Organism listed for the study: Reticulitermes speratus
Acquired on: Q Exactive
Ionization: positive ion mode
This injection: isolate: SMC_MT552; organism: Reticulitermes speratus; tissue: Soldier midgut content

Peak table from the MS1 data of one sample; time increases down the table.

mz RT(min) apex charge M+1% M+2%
916.5691 18.42 3.7e4 - - -
560.3348 18.42 3.4e4 - - -
326.9969 18.42 2.4e4 - - -
292.0283 18.42 2.2e4 - - -
833.2415 18.42 2.2e4 1 72 -
354.9320 18.44 2.1e4 - - -
304.2664 18.47 4.6e4 - - -
388.3422 18.47 3.7e4 - - -
414.2697 18.50 2.6e4 - - -
309.1642 18.50 2.3e4 - - -
273.1849 18.56 2.6e4 - - -
702.5361 18.56 2.3e4 - - -
482.3245 18.58 8.3e4 1 30 -
410.2113 18.58 3.3e4 - - -
356.0757 18.58 2.9e4 - - -
476.3066 18.58 2.9e4 - - -
441.2524 18.61 3.3e4 - - -
513.8427 18.61 2.2e4 - - -
304.2626 18.63 3.3e4 - - -
371.3155 18.63 2.8e4 - - -
653.4151 18.63 2.7e4 - - -
266.1986 18.63 2.4e4 - - -
350.9466 18.63 2.3e4 - - -
702.4708 18.65 3.0e4 - - -
249.1848 18.65 2.3e4 - - -
360.1917 18.70 2.2e4 - - -
435.3945 18.73 4.5e4 - - -
772.4610 18.73 2.4e4 - - -
960.5954 18.73 2.2e4 - - -
377.0184 18.75 2.9e4 - - -
345.9399 18.78 2.3e4 - - -
480.2340 18.81 2.9e4 - - -
304.1928 18.84 2.6e4 - - -
434.8533 18.84 2.2e4 - - -
350.8925 18.87 2.7e4 - - -
227.2005 18.87 2.5e4 - - -
304.2300 18.89 4.2e4 - - -
304.3050 18.89 2.3e4 - - -
395.2768 18.95 2.6e4 - - -
873.5466 18.95 2.3e4 - - -
